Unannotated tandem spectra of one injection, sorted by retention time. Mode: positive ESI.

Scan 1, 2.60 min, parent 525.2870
{"mz": [525.2943, 522.0259, 478.2884, 468.2575, 427.2048, 422.0447, 406.1002, 229.1241, 225.1948, 216.1435, 215.1382, 194.0929, 173.1287, 173.0946, 129.0682, 117.0684, 110.0699, 86.0982], "ab": [89, 12, 12, 13, 13, 11, 11, 15, 19, 25, 21, 11, 100, 14, 16, 13, 16, 15]}

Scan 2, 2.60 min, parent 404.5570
{"mz": [401.2895, 398.8857, 384.2625, 340.1766, 327.1608, 324.1439, 313.1617, 289.2100, 288.2047, 271.1780, 252.1556, 251.1510, 175.1207, 173.1284, 166.0629, 159.0922, 130.0633, 86.0964], "ab": [70, 26, 17, 15, 12, 31, 16, 18, 100, 25, 12, 71, 37, 62, 32, 32, 12, 43]}

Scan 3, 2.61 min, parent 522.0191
{"mz": [505.5782, 486.5876, 421.8013, 396.6741, 381.1840, 365.1913, 330.1634, 259.0968, 251.1529, 224.1162, 215.1565, 202.1282, 201.1267, 201.0844, 178.1313, 173.1293, 167.0942, 155.0821], "ab": [8, 22, 8, 8, 9, 9, 9, 9, 10, 10, 7, 15, 28, 24, 7, 100, 10, 12]}

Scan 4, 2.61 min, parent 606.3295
{"mz": [606.3329, 549.7970, 540.7881, 534.0952, 520.9702, 491.3247, 455.7610, 432.9517, 385.1562, 364.1872, 288.1309, 251.1518, 233.0730, 231.0586, 175.1144, 174.1324, 166.0586, 86.0988], "ab": [100, 8, 8, 8, 9, 8, 11, 8, 8, 8, 13, 42, 8, 7, 7, 9, 10, 13]}

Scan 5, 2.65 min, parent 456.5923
{"mz": [454.2422, 431.8931, 421.2559, 409.2381, 408.9097, 408.2417, 322.1864, 312.6730, 285.1490, 263.1370, 243.1089, 242.1114, 228.1356, 209.1393, 169.0982, 145.0606, 141.1020, 110.0724], "ab": [8, 8, 8, 6, 24, 100, 8, 5, 10, 9, 5, 8, 5, 7, 9, 14, 7, 7]}

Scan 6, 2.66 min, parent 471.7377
{"mz": [468.9057, 448.7103, 397.7094, 385.1470, 349.6520, 325.1479, 324.1475, 307.1202, 306.1149, 297.1559, 296.1500, 245.1872, 190.0984, 184.1212, 159.0860, 132.1027, 110.0703, 86.0967], "ab": [7, 7, 7, 12, 12, 9, 8, 8, 11, 9, 19, 14, 7, 7, 10, 71, 8, 100]}

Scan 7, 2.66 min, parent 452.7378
{"mz": [452.7319, 450.2484, 443.7262, 408.9013, 408.2364, 370.6938, 370.1972, 368.9885, 356.1843, 323.2177, 321.6759, 299.1584, 282.1880, 264.1467, 263.1411, 255.1790, 254.1622, 141.0985], "ab": [10, 6, 6, 7, 32, 10, 15, 7, 6, 6, 6, 5, 6, 27, 100, 6, 17, 5]}

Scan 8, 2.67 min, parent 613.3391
{"mz": [613.3436, 577.2524, 516.7298, 478.8932, 452.7331, 437.2165, 423.1027, 418.1893, 415.1056, 380.1183, 368.2230, 357.1203, 351.1769, 334.1519, 329.0249, 300.8875, 263.1446, 200.8574], "ab": [100, 11, 10, 10, 10, 14, 15, 10, 12, 19, 13, 11, 11, 11, 10, 13, 11, 10]}

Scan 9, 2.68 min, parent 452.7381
{"mz": [444.2379, 430.2359, 409.2360, 408.2453, 371.2093, 370.6947, 370.1882, 361.6942, 361.1956, 350.1660, 350.0878, 347.1866, 313.1730, 282.1896, 264.1436, 263.1400, 209.1392, 120.0842], "ab": [10, 5, 7, 9, 5, 8, 7, 8, 13, 6, 7, 6, 5, 9, 19, 100, 8, 8]}

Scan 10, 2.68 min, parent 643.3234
{"mz": [643.3268, 639.9424, 626.8071, 614.9785, 612.0988, 593.3000, 580.2772, 553.9354, 500.8110, 401.1995, 337.1993, 306.1690, 292.9800, 272.1577, 201.1247, 176.0844, 173.1308, 164.0822], "ab": [100, 27, 33, 27, 28, 29, 31, 28, 32, 35, 46, 23, 33, 24, 50, 24, 65, 24]}

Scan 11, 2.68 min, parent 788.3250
{"mz": [788.3330, 784.5854, 778.8224, 771.6168, 770.2353, 767.2496, 737.2194, 733.4160, 705.8847, 678.4397, 640.7585, 634.2156, 592.9078, 506.2802, 500.7035, 474.7186, 262.1131, 83.0214], "ab": [100, 15, 14, 15, 10, 12, 11, 14, 12, 13, 11, 14, 11, 10, 13, 10, 13, 11]}

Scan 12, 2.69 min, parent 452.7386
{"mz": [452.7365, 443.7409, 431.8804, 414.9557, 361.6965, 361.1976, 350.1783, 315.1225, 313.6901, 294.0164, 274.1877, 264.1450, 263.1396, 254.1611, 217.1430, 212.0043, 209.1386, 208.9347], "ab": [21, 18, 7, 8, 16, 10, 8, 9, 8, 8, 9, 15, 100, 7, 7, 7, 13, 8]}

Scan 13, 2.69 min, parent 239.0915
{"mz": [239.0946, 221.0815, 217.2001, 194.0890, 193.0873, 179.0716, 177.0899], "ab": [82, 24, 5, 10, 100, 47, 11]}

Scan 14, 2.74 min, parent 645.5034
{"mz": [643.8616, 639.6492, 638.1126, 609.3280, 596.9787, 548.5733, 514.7821, 504.7547, 504.2653, 398.8819, 391.2357, 365.1930, 329.2113, 318.9833, 239.7620, 226.1243, 201.1194, 173.1336], "ab": [80, 80, 98, 76, 88, 100, 82, 80, 76, 92, 76, 80, 92, 86, 76, 73, 78, 80]}

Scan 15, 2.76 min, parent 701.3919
{"mz": [701.3904, 699.1948, 661.0600, 646.0064, 644.0175, 643.9466, 610.9125, 581.9292, 526.3758, 488.9893, 474.7904, 361.0338, 282.9741, 261.1314, 241.1042, 142.0639, 89.0610, 84.0840], "ab": [38, 10, 11, 10, 100, 15, 9, 11, 12, 11, 10, 14, 10, 9, 10, 11, 13, 11]}

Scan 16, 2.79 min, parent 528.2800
{"mz": [528.2781, 454.2275, 453.7349, 437.2246, 406.1964, 397.6932, 397.1888, 300.1695, 296.1508, 251.1540, 246.1912, 245.1872, 173.1299, 166.0615, 159.0902, 132.1030, 110.0733, 86.0969], "ab": [16, 13, 20, 10, 19, 9, 22, 7, 12, 11, 17, 15, 7, 20, 9, 86, 13, 100]}

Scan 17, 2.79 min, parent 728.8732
{"mz": [728.8711, 726.6180, 726.1412, 724.8731, 691.3696, 676.8609, 629.6474, 598.4803, 457.2912, 415.7183, 384.1633, 259.0357, 252.1528, 231.1016, 228.1016, 217.0875, 216.1029, 83.0218], "ab": [100, 12, 14, 11, 11, 15, 12, 11, 11, 12, 13, 14, 11, 12, 13, 13, 14, 12]}

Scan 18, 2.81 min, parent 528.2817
{"mz": [526.7004, 522.2148, 506.9909, 458.8175, 454.2260, 453.7227, 440.0698, 397.1801, 357.0096, 349.1464, 325.1263, 324.9373, 251.1425, 245.1871, 133.1076, 132.1018, 110.0715, 86.0971], "ab": [10, 9, 12, 9, 22, 22, 14, 33, 8, 9, 9, 8, 8, 24, 8, 32, 9, 100]}

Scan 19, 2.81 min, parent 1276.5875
{"mz": [1276.5906, 1172.5538, 1171.5341, 1171.4467, 1170.5284, 1170.0105, 1169.4982, 1104.9871, 1050.9279, 1048.4575, 1047.9624, 1003.4554, 957.4264, 944.6788, 705.2856, 471.1788, 390.9330, 187.1441], "ab": [100, 4, 9, 4, 9, 5, 12, 5, 5, 12, 14, 6, 6, 5, 5, 4, 5, 16]}

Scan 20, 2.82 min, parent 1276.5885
{"mz": [1276.5902, 1269.6023, 1170.5380, 1169.5161, 1137.9495, 1105.5043, 1077.6663, 1048.5243, 1048.4545, 1047.9607, 1037.9718, 1027.4591, 1015.7177, 957.4501, 901.5891, 896.3900, 477.2196, 344.1768], "ab": [100, 9, 15, 28, 9, 10, 9, 10, 15, 17, 9, 9, 9, 18, 9, 9, 9, 14]}

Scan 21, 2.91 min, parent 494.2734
{"mz": [494.2711, 478.8109, 427.9655, 396.8568, 386.9498, 375.8265, 371.0612, 332.1258, 331.2215, 331.1129, 321.9436, 297.1104, 275.8382, 245.1447, 244.8885, 240.9914, 210.1057, 120.0838], "ab": [100, 7, 12, 7, 8, 11, 11, 8, 6, 13, 12, 7, 7, 8, 12, 7, 14, 12]}

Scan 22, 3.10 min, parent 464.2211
{"mz": [464.2159, 379.0317, 338.2461, 327.1425, 324.0056, 316.1910, 297.1253, 289.1674, 288.1628, 288.0944, 253.1942, 224.0635, 202.9097, 198.1096, 180.0991, 140.0947, 133.0845, 104.0524], "ab": [100, 4, 4, 5, 4, 4, 32, 4, 8, 4, 4, 6, 5, 4, 4, 4, 4, 4]}

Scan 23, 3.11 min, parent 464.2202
{"mz": [464.2198, 462.2236, 430.2723, 423.9232, 319.2455, 313.1310, 299.1350, 298.1218, 297.1199, 288.1630, 270.1773, 255.1049, 254.0787, 253.1941, 235.0966, 230.9038, 211.1261, 137.0089], "ab": [100, 18, 10, 9, 8, 11, 8, 9, 31, 25, 9, 7, 9, 8, 11, 10, 11, 11]}

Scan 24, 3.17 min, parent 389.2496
{"mz": [389.2517, 385.3004, 346.0040, 342.9680, 330.9042, 329.2061, 328.0679, 320.0609, 299.1545, 282.9820, 226.0520], "ab": [100, 4, 5, 5, 4, 5, 7, 4, 4, 6, 8]}

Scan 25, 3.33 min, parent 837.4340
{"mz": [837.4299, 834.8386, 830.3566, 826.3668, 826.0167, 805.9781, 771.6482, 763.7172, 732.9806, 428.2932, 427.2865, 392.2150, 344.2101, 343.2092, 328.2200, 217.1346, 215.1400, 187.1439], "ab": [23, 34, 20, 18, 17, 27, 27, 15, 17, 30, 29, 16, 42, 100, 29, 17, 56, 24]}

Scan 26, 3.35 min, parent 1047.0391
{"mz": [702.3644, 536.9780, 515.1826, 343.2099, 292.1022, 274.0906, 256.0782, 241.1737, 217.0824, 215.1492, 204.0878, 189.0866, 187.1477, 186.0749, 171.0762, 168.0679, 138.0554, 126.0600], "ab": [16, 15, 18, 19, 43, 100, 13, 13, 17, 13, 74, 22, 16, 28, 13, 22, 15, 16]}

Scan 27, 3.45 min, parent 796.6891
{"mz": [796.6877, 793.5228, 791.9279, 785.9751, 783.4126, 781.8737, 694.3878, 582.7610, 464.0350, 422.1519, 367.2306, 235.1269, 213.1586, 185.1618, 177.1256, 129.0976, 120.0670, 86.0980], "ab": [100, 12, 13, 11, 11, 25, 11, 11, 10, 13, 15, 12, 11, 12, 13, 11, 11, 18]}

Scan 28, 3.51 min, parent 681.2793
{"mz": [681.2820, 663.2646, 653.2448, 649.2454, 631.2342, 530.2061, 529.2041, 430.1716, 429.1711, 412.1719, 411.1568, 375.0458, 372.8999, 300.1394, 299.1378, 285.1237, 267.1118, 211.0862], "ab": [6, 5, 6, 14, 6, 6, 6, 11, 45, 4, 5, 4, 5, 11, 100, 11, 7, 6]}

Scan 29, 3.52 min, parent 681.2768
{"mz": [681.2745, 679.2649, 649.2601, 580.6243, 547.2053, 545.1868, 531.2158, 454.1907, 430.1717, 429.1687, 427.1535, 393.0126, 300.1395, 299.1398, 293.1580, 287.1430, 260.8446, 209.1802], "ab": [11, 9, 28, 8, 12, 8, 9, 9, 39, 100, 8, 9, 25, 79, 13, 8, 9, 8]}

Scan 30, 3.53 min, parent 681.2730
{"mz": [650.2604, 649.2543, 581.9565, 558.8586, 531.2159, 507.1669, 431.1909, 430.1724, 429.1624, 428.1843, 360.9688, 359.1416, 334.1472, 301.1461, 300.1445, 299.1394, 271.1088, 243.1362], "ab": [6, 14, 7, 6, 7, 5, 8, 15, 65, 8, 6, 6, 7, 14, 35, 100, 6, 8]}

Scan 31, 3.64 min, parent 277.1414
{"mz": [277.1435, 258.9360, 230.9541, 218.1165, 185.0531], "ab": [100, 6, 9, 4, 9]}

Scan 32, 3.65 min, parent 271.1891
{"mz": [271.1880, 256.2663, 255.1538, 253.2133, 253.1849, 246.1076, 238.1950, 237.1021, 225.1906, 210.0046, 175.1110, 164.9416, 146.9556, 135.0018], "ab": [100, 8, 9, 3, 3, 4, 2, 2, 7, 3, 3, 2, 3, 3]}

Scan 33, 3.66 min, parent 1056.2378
{"mz": [1056.2450, 1028.9894, 1026.1359, 924.8340, 918.7913, 799.7243, 775.1339, 742.3990, 734.2501, 733.8516, 494.2774, 415.2723, 284.1582, 236.0672, 179.0652, 169.1334, 164.9218, 86.0979], "ab": [100, 14, 14, 12, 10, 9, 9, 10, 9, 9, 11, 10, 11, 9, 9, 11, 8, 10]}

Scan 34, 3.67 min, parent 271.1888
{"mz": [271.1880, 256.2621, 255.2138, 253.1834, 228.9398, 201.0840, 199.9345, 186.1569, 179.0043, 153.0906, 151.1116, 125.0941, 106.0859], "ab": [100, 24, 5, 5, 7, 6, 5, 7, 9, 5, 4, 5, 8]}

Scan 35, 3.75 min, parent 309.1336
{"mz": [309.1311, 307.1922, 277.2125, 269.1028, 247.1346, 247.0110, 207.1185, 199.0930, 80.9486], "ab": [100, 14, 5, 5, 7, 8, 9, 8, 4]}

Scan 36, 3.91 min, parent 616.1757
{"mz": [616.1792, 614.1850, 589.9479, 559.1807, 558.1655, 557.1671, 540.0057, 498.1488, 459.3757, 442.8288, 399.8636, 393.9734, 371.0186, 351.9818, 327.9685, 290.9317, 248.9140, 131.0141], "ab": [100, 6, 7, 10, 19, 32, 15, 6, 8, 6, 6, 11, 7, 7, 6, 6, 6, 5]}

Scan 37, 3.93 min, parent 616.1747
{"mz": [616.1737, 614.1840, 558.1609, 558.0127, 557.1676, 527.2191, 511.5690, 498.1535, 477.9888, 475.9847, 468.1139, 455.9927, 413.9745, 408.8558, 391.0448, 332.0892, 289.9456, 174.9371], "ab": [100, 11, 9, 5, 31, 6, 5, 17, 8, 7, 6, 12, 5, 7, 6, 5, 7, 5]}

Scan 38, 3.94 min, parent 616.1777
{"mz": [616.1794, 614.1826, 572.9922, 559.1646, 558.1675, 557.1602, 539.9966, 499.1626, 498.1496, 491.7999, 445.7449, 413.9771, 373.9572, 301.0450, 289.9494, 229.9030, 210.9237, 117.0831], "ab": [100, 10, 3, 4, 10, 19, 3, 2, 6, 2, 3, 2, 3, 2, 4, 3, 3, 3]}

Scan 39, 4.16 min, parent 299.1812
{"mz": [299.1831, 297.2492, 296.1074, 270.9827, 258.8920, 256.1765, 253.8988, 253.1713, 217.9415, 215.8927, 211.1178, 147.9903], "ab": [100, 9, 13, 9, 15, 13, 7, 18, 5, 11, 9, 8]}

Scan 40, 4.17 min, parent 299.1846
{"mz": [299.1851, 289.1316, 265.2230, 261.2174, 256.9750, 251.9100, 233.9034, 229.8973, 218.8852, 212.0301, 202.1045, 157.1784, 157.0333, 147.1213, 110.0347], "ab": [100, 7, 5, 9, 9, 15, 10, 6, 5, 8, 9, 8, 10, 8, 6]}

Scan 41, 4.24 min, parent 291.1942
{"mz": [291.1953, 284.9287, 267.9256, 267.1327, 250.9091, 240.8780, 227.2005, 226.9579, 222.1335, 183.1187, 140.0052, 125.1323], "ab": [100, 7, 6, 7, 6, 4, 8, 3, 6, 7, 8, 4]}

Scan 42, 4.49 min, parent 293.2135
{"mz": [293.2121, 291.1534, 267.9622, 260.1799, 255.2362, 252.9010, 247.9674, 246.8652, 229.9541, 212.0990, 199.8794, 181.1235, 179.1144], "ab": [100, 8, 5, 16, 7, 10, 6, 7, 12, 7, 6, 11, 11]}

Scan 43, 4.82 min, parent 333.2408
{"mz": [333.2415, 331.1699, 325.1077, 315.2421, 301.1128, 274.1447, 271.0972, 257.2885, 249.9091, 246.2248, 230.1427, 172.1031, 139.0330, 131.0859, 80.0570], "ab": [100, 4, 6, 5, 3, 4, 5, 4, 4, 5, 6, 8, 5, 5, 6]}

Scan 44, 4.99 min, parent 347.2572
{"mz": [347.2544, 335.9004, 333.2918, 307.9516, 303.0205, 302.0145, 158.9744, 143.0042, 88.9326], "ab": [100, 4, 6, 5, 8, 18, 7, 9, 5]}

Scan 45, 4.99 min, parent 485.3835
{"mz": [483.3542, 451.2965, 373.1883, 347.2593, 318.2145, 307.2666, 291.2338, 281.2484, 277.2313, 272.8739, 262.1487, 223.1698, 221.1060, 218.1588, 182.8910, 179.1415, 145.9055, 121.1005], "ab": [100, 65, 62, 67, 82, 96, 78, 76, 55, 75, 62, 58, 64, 58, 64, 67, 65, 62]}

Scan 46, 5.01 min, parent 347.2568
{"mz": [347.2532, 345.2473, 327.2741, 310.8591, 302.0230, 241.2771, 240.1166, 156.9990, 122.0288, 90.9504], "ab": [100, 8, 6, 6, 5, 4, 5, 8, 6, 7]}

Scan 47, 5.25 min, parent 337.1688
{"mz": [337.1687, 290.9363, 267.0863, 239.0582, 227.0574, 227.0181, 226.0453, 226.0229, 205.0209, 203.0241, 201.0177, 185.9933, 185.0117, 184.9903, 174.9915, 170.9967, 157.0142, 121.1009], "ab": [100, 8, 9, 21, 12, 16, 8, 8, 14, 10, 8, 8, 20, 10, 10, 10, 10, 8]}

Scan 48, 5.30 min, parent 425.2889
{"mz": [425.2876, 409.6758, 408.0894, 405.3197, 384.7737, 374.7611, 348.7832, 345.3507, 343.1892, 319.3055, 318.1832, 305.2733, 294.2513, 287.0901, 273.0011, 203.1272, 177.1648, 111.0858], "ab": [100, 4, 7, 4, 9, 5, 7, 4, 6, 8, 7, 8, 6, 9, 5, 7, 7, 9]}

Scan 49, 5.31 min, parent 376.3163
{"mz": [376.3214, 342.0299, 339.7641, 337.1721, 322.7712, 282.8627, 202.9441, 83.0191], "ab": [100, 4, 7, 4, 7, 7, 5, 5]}

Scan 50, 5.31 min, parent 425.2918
{"mz": [425.2924, 405.3417, 403.3325, 400.7730, 395.2843, 387.1896, 371.3293, 369.3160, 366.7531, 360.7360, 338.2241, 335.6831, 317.1295, 312.1529, 279.2304, 177.1678, 141.0692, 83.0842], "ab": [100, 9, 9, 10, 8, 14, 9, 11, 16, 11, 9, 11, 8, 8, 8, 8, 8, 13]}

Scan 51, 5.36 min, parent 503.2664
{"mz": [503.2635, 501.4088, 501.3303, 500.3437, 499.3961, 460.1878, 340.2208, 335.1625, 307.0528, 299.1178, 284.1037, 283.1024, 282.0923, 281.1059, 280.0947, 170.9980, 170.0045, 133.0975], "ab": [38, 17, 31, 17, 15, 12, 13, 11, 12, 16, 23, 26, 15, 100, 15, 12, 12, 11]}

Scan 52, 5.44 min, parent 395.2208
{"mz": [374.1971, 372.2067, 369.1921, 368.2031, 367.2034, 354.1907, 349.1871, 333.1712, 331.1791, 315.1634, 313.1665, 229.0554, 213.0413, 197.0870, 185.0165, 173.0118, 158.9935, 145.0121], "ab": [21, 24, 40, 19, 37, 17, 100, 22, 69, 17, 41, 16, 17, 24, 20, 16, 16, 17]}

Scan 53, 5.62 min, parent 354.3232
{"mz": [349.3087, 332.3095, 331.3058, 314.2859, 313.2920, 295.2829, 253.2880, 203.0545, 147.0822, 131.0893, 129.0703, 113.0808, 111.0603, 107.0528, 101.0424, 99.0640, 77.0056, 75.0264], "ab": [15, 20, 100, 9, 52, 6, 8, 7, 8, 8, 7, 12, 7, 6, 14, 11, 14, 15]}

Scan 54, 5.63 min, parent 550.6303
{"mz": [550.6234, 532.4380, 531.4434, 530.1932, 517.2637, 513.4291, 399.3661, 353.4073, 307.1249, 301.2461, 268.2285, 261.2208, 241.1064, 227.1200, 207.0120, 179.9924, 164.0798, 131.0876], "ab": [100, 7, 9, 7, 7, 8, 7, 7, 10, 7, 11, 7, 6, 6, 6, 7, 6, 7]}

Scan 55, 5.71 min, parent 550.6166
{"mz": [540.9438, 530.7150, 526.9089, 513.2510, 509.5205, 509.3578, 495.4368, 490.7757, 471.4489, 466.9753, 434.3154, 397.3223, 385.1906, 329.0752, 319.2733, 181.0482, 149.0918, 123.0546], "ab": [77, 60, 71, 52, 100, 60, 52, 79, 54, 85, 60, 60, 50, 54, 71, 60, 79, 52]}

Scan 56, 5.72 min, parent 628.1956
{"mz": [486.1969, 446.1205, 445.1176, 429.0919, 373.0800, 372.1033, 371.1031, 356.0623, 355.0708, 299.0621, 287.0126, 285.0070, 282.0568, 269.8611, 225.0391, 224.0621, 223.0651, 207.0337], "ab": [15, 22, 41, 18, 23, 51, 100, 19, 84, 34, 18, 15, 16, 15, 21, 15, 50, 22]}

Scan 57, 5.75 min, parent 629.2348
{"mz": [629.2281, 627.2985, 576.5275, 429.0921, 372.1227, 372.0977, 372.0638, 371.0937, 359.0349, 357.0690, 355.0726, 343.0994, 333.1263, 332.0997, 331.1018, 299.1395, 281.0422, 207.0325], "ab": [16, 7, 5, 6, 6, 4, 4, 13, 5, 10, 20, 13, 5, 14, 100, 9, 6, 7]}

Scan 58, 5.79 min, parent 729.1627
{"mz": [726.6854, 711.1453, 709.0841, 708.1163, 707.1241, 695.1233, 694.1476, 693.1332, 686.4581, 685.4357, 676.1413, 663.1359, 654.1632, 646.1351, 631.1415, 591.1533, 184.0728, 76.0754], "ab": [14, 14, 14, 19, 28, 17, 47, 100, 19, 19, 17, 16, 17, 20, 14, 23, 18, 15]}

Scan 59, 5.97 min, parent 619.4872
{"mz": [619.4927, 617.4833, 616.4657, 558.0131, 540.0083, 477.9927, 413.9833, 339.2465, 331.9496, 317.9471, 290.9278, 290.8196, 289.9398, 287.9460, 284.8112, 211.9444, 206.9731, 80.9459], "ab": [100, 25, 8, 19, 40, 16, 11, 21, 8, 7, 9, 6, 10, 9, 17, 7, 6, 6]}

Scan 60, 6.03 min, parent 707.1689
{"mz": [707.1678, 705.5132, 637.5660, 610.4338, 606.6330, 448.1142, 447.1220, 374.9745, 374.0973, 369.1408, 357.0741, 355.0709, 288.0507, 285.0553, 281.0459, 275.9551, 226.9566, 190.8999], "ab": [100, 3, 3, 4, 3, 3, 3, 4, 4, 4, 5, 3, 4, 3, 3, 3, 4, 4]}

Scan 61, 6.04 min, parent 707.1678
{"mz": [707.1667, 665.0774, 445.1143, 431.0891, 430.0838, 373.0984, 372.1045, 371.8198, 371.0978, 356.0733, 355.0724, 341.0258, 307.9071, 298.0956, 266.9971, 241.0702, 191.9019, 190.8969], "ab": [100, 2, 3, 7, 2, 5, 2, 3, 3, 3, 4, 3, 2, 2, 2, 2, 4, 2]}

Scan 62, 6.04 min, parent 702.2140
{"mz": [446.1216, 445.1146, 431.0960, 430.0958, 429.0876, 373.1003, 372.1009, 371.0997, 359.0281, 357.0744, 355.0728, 341.0197, 299.0576, 297.0800, 286.0038, 268.0004, 223.0646, 221.0836], "ab": [43, 86, 22, 18, 26, 24, 63, 74, 40, 39, 100, 26, 39, 28, 20, 18, 58, 18]}

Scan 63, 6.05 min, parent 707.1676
{"mz": [707.1693, 690.4238, 448.1288, 437.1905, 371.1150, 361.0309, 359.0685, 359.0274, 343.0220, 301.0516, 299.0603, 283.0497, 278.8002, 218.9277, 210.8960, 196.8624, 190.9009, 167.0587], "ab": [100, 4, 4, 4, 4, 4, 7, 5, 4, 6, 4, 4, 4, 6, 4, 4, 4, 4]}

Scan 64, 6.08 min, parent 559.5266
{"mz": [557.4319, 556.5294, 556.4459, 442.7193, 433.3874, 386.9813, 365.8076, 344.7686, 342.7985, 342.7672, 330.8530, 284.8192, 208.9129, 190.9060, 184.8961, 132.9961, 123.0534, 80.9488], "ab": [100, 54, 71, 48, 75, 49, 55, 100, 49, 46, 49, 51, 49, 65, 82, 55, 83, 83]}

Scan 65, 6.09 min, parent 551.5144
{"mz": [551.5090, 538.1595, 519.4487, 511.3033, 469.6692, 391.3833, 386.7426, 352.8954, 296.2559, 283.7989, 283.1722, 282.7856, 245.0732, 244.8748, 222.0423, 209.9120, 175.1480, 83.0503], "ab": [45, 40, 31, 62, 31, 42, 32, 43, 100, 37, 32, 31, 29, 31, 32, 44, 31, 29]}

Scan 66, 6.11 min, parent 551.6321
{"mz": [551.6341, 535.5245, 531.4330, 516.2930, 501.4775, 493.4491, 457.7509, 442.3083, 410.3315, 378.7307, 314.3220, 313.2868, 266.9963, 263.1549, 221.0433, 216.9371, 170.0239, 162.9038], "ab": [100, 11, 10, 10, 11, 11, 10, 10, 11, 12, 10, 12, 11, 9, 9, 15, 11, 15]}

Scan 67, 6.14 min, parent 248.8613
{"mz": [247.1740, 242.8696, 189.1243, 165.1151, 149.0847, 125.0922, 124.0891, 82.9455, 80.9449], "ab": [7, 7, 10, 10, 12, 11, 100, 5, 6]}

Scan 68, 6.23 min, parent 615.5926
{"mz": [613.2021, 612.4146, 579.1338, 559.5122, 453.1975, 451.0880, 450.8317, 413.1649, 395.0144, 391.9749, 349.9751, 343.7728, 302.8348, 284.8239, 268.9402, 242.8543, 176.9986, 90.9768], "ab": [61, 52, 48, 100, 45, 61, 57, 59, 50, 48, 45, 45, 52, 45, 50, 54, 62, 57]}

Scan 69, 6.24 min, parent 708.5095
{"mz": [705.6102, 664.4620, 663.4603, 620.8084, 608.3927, 607.3831, 598.8734, 552.3374, 551.3333, 495.3036, 495.2604, 494.8170, 487.3085, 439.1973, 410.8105, 402.7919, 376.7346, 200.9495], "ab": [16, 34, 100, 16, 25, 25, 12, 20, 38, 12, 21, 11, 12, 23, 11, 13, 11, 12]}

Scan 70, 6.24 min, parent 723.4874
{"mz": [721.5889, 688.4500, 687.4374, 686.7375, 686.4335, 685.7235, 685.4321, 685.3468, 665.4639, 664.4431, 663.4587, 607.3938, 551.3307, 495.2621, 439.2073, 402.8517, 395.2340, 383.1420], "ab": [5, 3, 4, 2, 25, 2, 100, 3, 4, 5, 11, 10, 4, 7, 6, 3, 2, 3]}

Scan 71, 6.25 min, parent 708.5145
{"mz": [708.5052, 688.4593, 665.4423, 664.5144, 664.4585, 663.4498, 660.9536, 629.0884, 609.4145, 608.3856, 607.3965, 553.0790, 552.3286, 551.3225, 495.2635, 476.8571, 363.1629, 318.9357], "ab": [36, 10, 10, 10, 15, 100, 10, 13, 14, 22, 32, 10, 26, 26, 20, 11, 11, 10]}

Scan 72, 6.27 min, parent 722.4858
{"mz": [686.4348, 685.4359, 685.3536, 679.4329, 664.4611, 663.4552, 609.4041, 607.3829, 551.3336, 496.2657, 495.2645, 384.1460, 190.8992], "ab": [31, 100, 2, 2, 10, 19, 3, 4, 7, 3, 3, 3, 3]}

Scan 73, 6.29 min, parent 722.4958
{"mz": [686.4428, 685.4365, 665.4634, 664.4561, 663.4562, 608.3955, 607.3922, 552.3325, 552.3071, 551.3336, 495.2813], "ab": [27, 100, 2, 10, 19, 2, 6, 3, 3, 6, 2]}

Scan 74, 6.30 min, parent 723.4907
{"mz": [703.4501, 687.4500, 686.8800, 686.4411, 685.4360, 664.4588, 663.4544, 608.4003, 607.3824, 551.3285, 495.2731, 439.2024], "ab": [2, 5, 2, 37, 100, 10, 15, 3, 4, 8, 3, 3]}

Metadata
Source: Homo sapiens
MS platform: maXis
Preparation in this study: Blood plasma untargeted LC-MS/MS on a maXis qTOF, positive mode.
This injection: treatment: probe drugs (omeprazole, dextromethorphan, caffeine, midazolam); time: 360 min after dosing; clinical group: after antibiotics; method: LC-MS/MS positive mode maXis; material: blood plasma
Study: INN - Drug Metabolism Blood
Tags: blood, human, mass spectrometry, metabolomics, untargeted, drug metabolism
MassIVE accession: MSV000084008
